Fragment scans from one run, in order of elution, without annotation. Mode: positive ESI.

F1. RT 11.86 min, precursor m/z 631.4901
(631.4882, 100)
(586.4434, 13)
(585.5331, 8)
(585.4951, 9)
(585.4037, 9)
(576.4848, 10)
(531.3576, 10)
(530.3761, 19)
(474.3082, 19)
(459.8001, 11)
(437.1204, 9)
(418.2484, 9)
(378.2692, 10)
(375.2365, 18)
(348.2650, 8)
(342.2114, 10)
(335.2638, 8)
(319.2251, 46)
(296.2574, 9)
(260.1592, 10)
(252.2684, 11)
(247.1701, 10)
(198.2153, 12)
(164.8879, 14)
(139.1165, 11)
(133.0827, 10)
(115.0707, 8)
(109.1006, 8)

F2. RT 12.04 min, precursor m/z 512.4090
(510.4895, 8)
(510.3343, 9)
(473.4377, 10)
(426.8374, 12)
(369.8001, 9)
(317.2094, 12)
(291.1610, 9)
(283.2667, 35)
(280.1085, 9)
(276.1766, 10)
(275.1852, 12)
(274.2804, 8)
(274.1803, 100)
(272.1709, 9)
(265.7876, 11)
(260.1753, 8)
(256.2621, 16)
(254.2393, 9)
(253.1473, 10)
(246.1450, 12)
(229.1476, 16)
(197.8936, 10)
(193.0937, 12)
(179.8785, 8)
(171.0424, 10)
(160.0687, 9)
(136.0505, 11)
(133.0851, 10)

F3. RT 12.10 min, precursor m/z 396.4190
(396.4158, 100)
(394.4048, 9)
(394.3424, 11)
(394.3128, 10)
(394.1996, 8)
(379.3238, 14)
(358.3116, 8)
(353.2256, 9)
(343.9933, 8)
(341.3640, 12)
(341.1273, 8)
(340.3561, 35)
(335.1581, 9)
(311.1838, 9)
(284.3527, 10)
(283.1439, 8)
(255.0543, 12)
(228.2335, 10)
(224.1229, 11)
(144.9943, 10)
(143.0928, 7)
(130.1636, 9)
(130.1160, 8)
(124.0857, 13)
(121.0640, 9)
(101.0572, 14)
(100.0725, 15)
(90.9748, 13)

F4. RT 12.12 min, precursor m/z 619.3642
(619.3636, 100)
(617.4160, 32)
(617.1818, 14)
(577.4560, 17)
(574.3652, 14)
(558.0170, 15)
(540.9965, 18)
(540.0027, 49)
(515.3232, 14)
(420.2299, 15)
(415.9640, 14)
(378.3192, 15)
(371.9703, 19)
(351.9626, 18)
(335.9664, 14)
(310.0136, 13)
(296.3392, 14)
(290.9260, 16)
(283.2943, 18)
(268.9922, 16)
(264.2791, 17)
(219.1187, 14)
(162.0311, 18)
(158.9588, 15)
(134.1120, 15)
(127.9909, 15)
(123.1154, 24)
(109.0652, 18)

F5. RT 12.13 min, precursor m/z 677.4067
(677.4076, 100)
(675.5539, 12)
(675.4661, 9)
(675.4299, 12)
(674.6965, 11)
(674.0409, 11)
(660.6536, 9)
(658.6624, 8)
(620.3761, 8)
(612.4008, 9)
(610.3364, 11)
(592.4221, 11)
(522.9919, 11)
(511.1582, 10)
(495.2750, 13)
(487.3879, 10)
(439.2047, 14)
(395.2776, 11)
(377.3841, 10)
(377.1215, 15)
(363.1706, 10)
(341.3034, 10)
(328.2179, 10)
(297.2844, 13)
(292.3048, 12)
(256.8765, 9)
(254.2643, 16)
(230.1383, 11)

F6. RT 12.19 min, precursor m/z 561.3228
(561.3217, 58)
(559.5175, 20)
(559.4536, 9)
(559.3798, 100)
(559.2713, 9)
(558.5259, 11)
(558.4677, 9)
(534.1600, 9)
(517.3281, 9)
(516.9620, 10)
(515.3217, 16)
(513.3750, 8)
(496.9385, 9)
(494.0093, 8)
(478.9840, 9)
(409.2945, 11)
(360.9758, 9)
(328.8549, 10)
(325.1775, 8)
(312.3412, 14)
(302.2085, 10)
(282.2741, 10)
(274.1805, 12)
(253.0448, 10)
(234.2207, 8)
(233.1784, 14)
(158.9659, 9)
(142.0244, 8)

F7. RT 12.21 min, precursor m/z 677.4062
(677.4042, 100)
(674.6520, 43)
(674.6070, 18)
(673.5335, 18)
(664.4485, 16)
(631.4033, 18)
(623.3808, 20)
(610.9980, 20)
(563.4866, 20)
(560.5178, 16)
(551.4621, 24)
(532.9066, 18)
(492.5744, 18)
(447.6970, 17)
(435.3295, 23)
(419.9803, 21)
(407.2902, 19)
(383.1394, 17)
(309.2103, 25)
(292.3007, 20)
(282.2725, 19)
(264.2676, 31)
(252.2643, 19)
(242.8443, 16)
(241.0417, 21)
(229.0685, 23)
(157.0943, 23)
(98.0955, 22)

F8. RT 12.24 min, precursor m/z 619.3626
(619.3618, 100)
(616.4851, 15)
(598.9957, 22)
(598.5530, 14)
(577.6609, 16)
(574.3595, 14)
(573.3489, 22)
(559.3663, 16)
(558.0123, 38)
(540.0051, 38)
(478.9903, 14)
(477.9878, 21)
(475.9960, 24)
(449.3101, 17)
(415.9734, 16)
(405.3635, 16)
(386.3764, 16)
(370.9891, 15)
(358.1569, 19)
(356.3159, 17)
(353.9565, 17)
(341.3619, 17)
(292.9439, 23)
(287.9436, 18)
(274.9122, 15)
(269.9350, 17)
(264.2693, 19)
(224.9832, 19)

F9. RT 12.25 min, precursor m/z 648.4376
(648.4287, 94)
(611.0236, 53)
(601.5964, 86)
(581.9976, 53)
(562.5772, 64)
(562.5253, 54)
(523.4417, 60)
(502.9931, 74)
(495.0136, 83)
(455.0038, 57)
(423.2505, 69)
(403.8880, 65)
(390.2033, 54)
(353.2606, 62)
(345.7242, 77)
(287.1818, 81)
(273.1912, 100)
(264.2773, 84)
(259.0921, 58)
(242.2875, 83)
(229.1441, 72)
(211.1706, 72)
(203.1286, 52)
(200.1141, 68)
(186.1243, 84)
(175.1265, 62)
(133.0917, 52)
(117.0933, 84)

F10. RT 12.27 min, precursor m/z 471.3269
(471.3273, 100)
(469.3451, 11)
(469.2977, 10)
(425.2812, 7)
(413.2255, 6)
(371.2494, 14)
(366.1690, 12)
(339.1873, 7)
(316.3842, 9)
(311.2886, 8)
(285.9702, 8)
(283.2672, 9)
(275.1231, 13)
(247.1696, 15)
(247.1446, 13)
(216.9201, 8)
(210.0484, 13)
(196.0908, 14)
(163.0650, 9)
(162.0487, 9)
(161.1314, 10)
(111.0148, 12)
(95.0813, 18)

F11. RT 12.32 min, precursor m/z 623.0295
(623.0297, 100)
(620.8462, 25)
(620.3680, 25)
(619.5830, 25)
(567.3400, 32)
(558.0281, 31)
(540.0034, 60)
(522.4645, 28)
(477.9920, 42)
(439.2169, 21)
(432.2377, 24)
(415.9674, 25)
(395.9694, 21)
(333.9362, 25)
(312.3059, 22)
(309.9504, 22)
(267.9465, 25)
(248.9826, 30)
(248.0926, 23)
(232.9482, 20)
(226.0822, 29)
(209.1822, 22)
(206.9772, 22)
(195.0873, 24)
(153.8058, 27)
(134.0682, 23)
(125.9949, 24)
(87.0451, 26)

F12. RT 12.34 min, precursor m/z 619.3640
(619.3671, 100)
(575.2499, 23)
(574.3760, 23)
(573.3509, 38)
(558.0093, 35)
(540.0047, 49)
(521.3873, 24)
(511.2519, 21)
(477.9697, 45)
(476.0694, 22)
(476.0347, 21)
(475.9887, 22)
(458.0101, 26)
(431.6503, 22)
(417.3854, 23)
(415.9682, 21)
(395.9647, 21)
(331.9515, 28)
(310.3070, 28)
(283.9498, 23)
(270.1404, 29)
(269.8073, 21)
(268.9753, 21)
(265.2457, 24)
(243.2876, 25)
(238.0789, 28)
(218.9182, 23)
(216.9257, 25)

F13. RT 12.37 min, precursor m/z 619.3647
(619.3622, 100)
(617.5162, 14)
(617.3878, 15)
(616.9927, 13)
(616.5621, 15)
(578.3770, 13)
(573.3547, 13)
(559.2715, 15)
(558.0177, 24)
(541.0507, 14)
(540.9999, 15)
(539.9998, 67)
(528.3643, 14)
(478.0276, 16)
(467.3012, 13)
(415.9713, 21)
(397.1880, 13)
(393.9682, 23)
(359.1691, 13)
(353.9367, 16)
(331.9515, 16)
(331.2167, 15)
(316.7658, 13)
(309.9534, 13)
(296.1469, 15)
(269.9347, 14)
(243.1202, 14)
(242.2995, 16)

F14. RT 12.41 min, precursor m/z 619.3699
(619.3625, 100)
(616.6116, 38)
(616.5159, 18)
(603.3590, 22)
(595.4263, 18)
(583.3807, 22)
(575.3758, 21)
(574.3320, 26)
(573.3528, 27)
(558.0234, 26)
(541.0062, 18)
(540.0114, 39)
(527.2471, 34)
(489.0530, 26)
(477.9871, 19)
(475.7154, 19)
(394.0026, 24)
(393.9710, 19)
(378.3659, 30)
(378.0953, 21)
(351.9511, 20)
(346.2499, 18)
(287.9812, 19)
(283.2679, 18)
(248.9767, 20)
(245.7346, 24)
(243.2977, 36)
(205.1028, 21)

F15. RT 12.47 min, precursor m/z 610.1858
(608.4777, 11)
(564.3813, 10)
(489.1282, 11)
(419.0025, 16)
(390.0081, 10)
(357.0719, 16)
(356.0665, 26)
(355.0688, 100)
(345.9821, 16)
(301.0844, 10)
(299.0598, 29)
(287.0142, 10)
(285.0083, 56)
(281.0511, 16)
(268.9699, 11)
(266.9914, 19)
(264.2673, 20)
(241.1014, 10)
(239.0910, 31)
(222.0821, 16)
(221.0834, 25)
(171.1387, 10)
(167.0523, 31)
(149.0477, 18)
(148.0672, 10)
(147.0663, 21)
(123.8955, 20)
(123.1068, 10)

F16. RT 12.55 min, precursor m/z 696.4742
(694.6429, 12)
(693.4601, 12)
(693.4235, 10)
(692.4475, 12)
(633.6314, 11)
(600.5153, 12)
(599.4927, 19)
(561.5070, 62)
(560.7830, 9)
(560.5030, 100)
(533.3441, 10)
(487.4188, 14)
(480.3046, 13)
(457.3262, 10)
(389.2345, 9)
(367.2545, 10)
(329.3246, 11)
(326.3337, 16)
(315.2154, 13)
(292.3015, 10)
(271.1091, 10)
(262.1732, 11)
(205.0828, 13)
(203.1714, 11)
(162.9942, 15)
(143.0809, 10)
(120.9693, 9)
(119.0471, 10)

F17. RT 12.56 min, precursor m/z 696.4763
(694.6189, 8)
(694.4473, 8)
(694.4094, 8)
(692.6537, 7)
(657.3976, 8)
(653.0725, 8)
(608.3930, 7)
(592.3925, 9)
(581.4945, 10)
(564.6115, 7)
(562.4925, 17)
(561.5008, 41)
(561.0930, 11)
(560.4987, 100)
(560.0391, 11)
(496.5542, 6)
(476.6696, 7)
(457.2838, 8)
(426.9640, 10)
(417.2603, 8)
(411.2280, 8)
(397.3314, 10)
(347.3563, 7)
(282.2814, 7)
(229.1382, 10)
(215.1643, 11)
(165.1481, 10)
(143.0689, 8)

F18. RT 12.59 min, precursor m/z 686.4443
(686.4350, 11)
(684.5994, 12)
(683.5959, 12)
(683.5336, 13)
(682.7126, 12)
(670.4841, 12)
(643.4156, 12)
(641.4858, 11)
(566.7383, 12)
(562.5068, 13)
(561.5876, 11)
(561.4999, 82)
(560.4991, 100)
(399.2195, 10)
(398.2431, 13)
(380.9798, 14)
(357.1607, 11)
(317.2123, 10)
(306.2797, 12)
(283.2941, 11)
(279.2170, 15)
(269.0964, 17)
(268.2655, 11)
(253.1781, 12)
(246.1457, 12)
(157.1183, 11)
(125.0240, 13)
(117.0923, 19)

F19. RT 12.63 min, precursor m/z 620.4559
(618.7340, 19)
(618.6019, 27)
(618.5291, 19)
(617.5923, 19)
(564.7634, 20)
(561.5006, 21)
(560.4982, 100)
(558.0704, 24)
(558.0128, 37)
(557.0143, 25)
(551.0020, 19)
(544.2847, 21)
(540.0120, 39)
(537.3505, 19)
(498.9586, 18)
(477.9944, 41)
(477.0213, 19)
(389.0622, 19)
(375.9608, 20)
(329.7145, 29)
(327.3401, 22)
(289.9474, 19)
(264.2923, 20)
(264.2653, 19)
(242.2879, 21)
(125.9951, 19)
(123.9972, 24)
(80.9501, 19)

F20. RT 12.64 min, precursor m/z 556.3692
(554.6195, 46)
(554.5399, 55)
(554.4781, 53)
(553.4822, 47)
(501.5551, 69)
(485.3148, 56)
(419.8067, 71)
(373.0717, 66)
(372.9604, 100)
(371.0817, 66)
(318.9748, 62)
(315.1944, 69)
(313.0910, 45)
(312.3001, 41)
(301.2151, 63)
(301.0323, 40)
(289.1868, 75)
(275.1501, 45)
(271.2795, 77)
(270.1805, 52)
(203.9316, 71)
(200.0695, 53)
(191.1759, 54)
(133.0851, 62)
(107.9720, 67)
(102.1132, 69)
(99.0768, 63)
(87.0442, 56)

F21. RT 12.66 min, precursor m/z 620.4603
(573.3521, 12)
(562.5167, 22)
(561.5105, 27)
(560.4980, 100)
(540.0118, 20)
(532.9852, 11)
(478.0759, 12)
(457.0029, 12)
(455.9709, 12)
(415.2200, 12)
(306.1369, 11)
(295.1629, 12)
(293.0118, 13)
(291.9715, 14)
(272.9414, 13)
(269.9643, 11)
(269.9395, 14)
(269.1582, 14)
(248.9793, 10)
(224.0898, 12)
(202.1608, 11)
(177.1160, 14)
(169.0047, 11)
(158.9637, 12)
(156.1516, 13)
(125.9882, 13)
(87.0440, 15)
(82.9466, 12)

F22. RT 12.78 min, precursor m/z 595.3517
(593.5656, 10)
(592.5240, 8)
(592.3796, 9)
(566.4232, 7)
(551.5439, 8)
(538.3992, 9)
(537.3987, 33)
(533.0741, 9)
(441.3035, 10)
(369.2081, 13)
(338.3395, 15)
(327.3416, 12)
(312.3145, 8)
(311.3145, 20)
(310.3120, 100)
(309.3260, 14)
(309.2586, 10)
(299.3003, 12)
(282.2920, 9)
(224.1649, 7)
(223.1215, 11)
(177.1086, 8)
(152.9494, 13)
(138.1220, 9)
(115.0708, 9)
(113.1322, 8)
(108.9638, 8)
(84.0476, 11)

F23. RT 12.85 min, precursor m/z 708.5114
(664.4576, 34)
(663.4504, 55)
(640.5152, 11)
(639.4975, 20)
(609.4008, 10)
(608.3950, 29)
(607.7035, 12)
(607.3947, 100)
(553.3417, 20)
(552.3314, 23)
(551.3297, 74)
(539.4591, 9)
(496.2681, 17)
(495.2638, 57)
(494.9002, 10)
(493.4286, 8)
(460.2868, 8)
(441.2077, 11)
(440.2153, 14)
(439.1950, 13)
(408.3399, 10)
(387.2260, 10)
(384.1458, 9)
(383.1568, 8)
(351.1651, 8)
(348.2321, 9)
(308.1202, 9)
(186.1306, 8)

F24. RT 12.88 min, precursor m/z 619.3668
(619.3625, 100)
(617.0746, 10)
(616.5804, 10)
(615.5941, 11)
(573.3677, 10)
(573.3375, 11)
(561.6035, 12)
(560.4990, 9)
(558.0074, 13)
(543.7847, 11)
(540.0099, 37)
(539.7824, 9)
(527.3482, 11)
(500.8348, 12)
(500.5057, 10)
(498.1647, 9)
(485.1710, 10)
(477.9923, 20)
(477.0002, 11)
(475.9963, 14)
(421.5033, 10)
(413.9627, 9)
(393.9577, 14)
(352.9666, 10)
(333.9480, 10)
(250.0038, 15)
(180.9253, 11)
(168.0067, 12)

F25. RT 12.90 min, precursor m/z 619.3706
(619.3641, 100)
(580.3278, 13)
(573.3590, 17)
(560.5020, 9)
(558.0131, 9)
(540.9948, 12)
(540.0043, 17)
(537.3929, 11)
(533.3867, 10)
(496.0287, 12)
(493.3976, 12)
(483.2553, 9)
(481.2516, 12)
(475.9942, 11)
(435.9791, 9)
(428.2396, 10)
(401.0779, 12)
(393.9673, 12)
(380.9462, 12)
(371.9637, 9)
(365.2049, 9)
(351.9572, 18)
(347.2982, 14)
(331.9460, 10)
(313.6898, 18)
(287.9514, 10)
(263.0211, 11)
(242.9727, 10)

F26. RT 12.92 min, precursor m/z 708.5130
(708.5194, 17)
(665.4699, 8)
(664.4563, 44)
(663.5566, 9)
(663.4562, 95)
(663.2089, 7)
(662.9683, 6)
(609.4089, 18)
(608.3940, 32)
(607.9746, 8)
(607.3916, 79)
(606.4023, 8)
(605.7856, 6)
(593.5093, 6)
(554.3315, 6)
(553.3379, 9)
(552.3373, 25)
(551.4357, 7)
(551.3296, 100)
(550.4490, 6)
(498.2710, 6)
(496.2665, 29)
(495.2664, 64)
(492.2958, 6)
(439.2167, 13)
(388.1664, 7)
(383.1345, 7)
(185.1534, 7)

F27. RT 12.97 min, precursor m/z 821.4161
(765.5240, 11)
(756.5579, 11)
(736.4681, 11)
(688.4417, 10)
(687.4592, 11)
(686.4347, 19)
(685.4381, 100)
(588.4726, 9)
(545.3163, 10)
(485.3244, 11)
(419.2741, 9)
(385.2299, 16)
(383.4256, 10)
(304.9880, 10)
(300.2849, 10)
(233.1797, 10)
(184.0780, 21)
(166.1106, 14)
(162.9971, 10)
(162.1014, 12)
(161.1018, 9)
(161.0662, 12)
(158.1958, 13)
(158.1583, 15)
(158.0986, 12)
(157.0901, 11)
(154.0998, 14)
(90.9769, 10)

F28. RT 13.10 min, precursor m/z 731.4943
(729.5396, 5)
(727.9653, 8)
(705.4645, 4)
(698.9515, 5)
(689.4426, 6)
(688.9550, 5)
(688.4456, 15)
(687.6251, 5)
(687.5813, 4)
(687.4405, 62)
(686.5327, 4)
(686.4371, 100)
(685.4358, 11)
(672.6203, 7)
(663.4591, 5)
(617.5089, 4)
(591.5400, 4)
(551.3095, 4)
(537.3823, 4)
(452.0873, 6)
(439.2172, 4)
(379.1741, 5)
(291.1878, 5)
(203.1288, 4)
(184.0717, 24)
(140.9536, 5)
(106.9683, 5)
(86.1083, 5)

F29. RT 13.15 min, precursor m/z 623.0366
(621.4216, 47)
(621.2306, 26)
(620.4660, 35)
(620.3647, 100)
(619.5225, 30)
(619.3585, 74)
(559.0306, 43)
(558.0121, 79)
(541.0052, 35)
(540.0901, 38)
(540.0049, 80)
(539.6495, 26)
(487.0872, 29)
(477.9911, 35)
(456.9926, 28)
(455.9877, 43)
(429.1375, 25)
(393.9821, 36)
(368.9951, 27)
(343.3166, 25)
(332.9976, 25)
(293.8783, 25)
(290.9213, 27)
(269.9397, 25)
(208.0864, 35)
(136.8636, 27)
(98.9228, 28)
(97.0535, 29)

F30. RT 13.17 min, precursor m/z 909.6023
(905.7360, 7)
(738.4999, 9)
(726.5918, 6)
(664.5035, 8)
(664.4534, 7)
(663.4669, 6)
(633.6581, 6)
(607.3855, 8)
(286.9943, 11)
(283.0164, 8)
(276.9573, 6)
(250.1609, 6)
(248.1688, 14)
(248.1266, 6)
(247.1652, 100)
(246.1966, 6)
(246.1500, 78)
(245.1694, 9)
(244.2169, 6)
(244.1656, 9)
(244.1289, 8)
(243.2851, 11)
(242.2859, 33)
(219.8527, 6)
(206.1383, 6)
(186.9725, 8)
(175.0277, 6)
(124.0885, 61)

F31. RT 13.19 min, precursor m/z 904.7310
(766.3708, 11)
(738.4873, 11)
(676.3823, 11)
(665.4513, 11)
(663.4547, 37)
(654.9297, 11)
(641.4827, 11)
(607.3896, 13)
(597.5000, 12)
(566.8304, 11)
(542.4875, 13)
(523.3524, 11)
(505.8610, 12)
(499.1102, 11)
(414.7801, 11)
(361.2004, 13)
(286.9974, 25)
(283.0173, 13)
(247.1675, 61)
(246.1500, 13)
(244.2260, 16)
(243.2868, 46)
(242.2836, 100)
(240.2298, 15)
(240.1148, 13)
(226.9515, 13)
(124.0886, 27)
(90.9807, 16)

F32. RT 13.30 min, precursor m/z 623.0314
(623.0303, 100)
(558.0115, 31)
(541.0106, 24)
(540.0024, 90)
(486.9668, 14)
(478.9848, 16)
(477.9868, 31)
(476.0302, 17)
(475.9895, 12)
(475.1516, 10)
(455.9909, 31)
(413.9749, 22)
(394.0615, 10)
(393.9692, 26)
(353.9540, 11)
(351.9613, 22)
(350.9595, 11)
(331.9596, 18)
(290.0222, 11)
(289.9384, 26)
(271.9280, 11)
(269.9374, 27)
(264.2705, 10)
(261.2053, 10)
(250.9111, 11)
(210.8763, 10)
(190.9697, 10)
(155.1574, 11)

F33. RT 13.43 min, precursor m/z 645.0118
(629.0212, 61)
(616.5845, 72)
(596.7556, 60)
(585.9373, 63)
(564.1773, 65)
(561.8519, 87)
(559.6207, 57)
(526.1928, 65)
(525.7688, 60)
(517.1622, 78)
(513.7323, 59)
(510.6821, 66)
(509.2456, 60)
(486.0767, 57)
(481.4727, 55)
(479.7818, 68)
(473.1993, 63)
(323.8713, 100)
(295.9151, 60)
(282.8763, 68)
(274.0431, 57)
(249.9058, 60)
(246.8638, 57)
(195.0653, 69)
(192.9610, 66)
(115.9572, 56)
(101.0732, 71)
(90.9748, 78)

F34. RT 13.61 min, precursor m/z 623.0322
(623.0340, 100)
(558.0130, 50)
(541.0119, 20)
(540.0039, 99)
(490.8455, 8)
(478.2334, 9)
(477.9923, 70)
(475.9924, 29)
(457.9859, 10)
(457.0066, 12)
(455.9843, 31)
(435.9742, 10)
(422.8261, 9)
(416.9608, 14)
(415.9708, 17)
(414.9567, 11)
(413.9788, 19)
(393.9682, 40)
(331.9503, 20)
(291.9429, 12)
(290.9262, 8)
(290.0178, 10)
(289.9320, 8)
(288.9317, 12)
(274.9347, 8)
(262.9691, 8)
(247.9363, 8)
(125.9900, 13)

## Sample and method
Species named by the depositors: Homo sapiens
Instrument: maXis
Preparation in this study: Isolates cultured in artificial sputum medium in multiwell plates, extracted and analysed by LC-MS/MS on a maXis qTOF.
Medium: artificial sputum medium
Material: culture
Title: CF Strains ASM Media
Keywords: Cystic Fibrosis, isolates, pathogen
MassIVE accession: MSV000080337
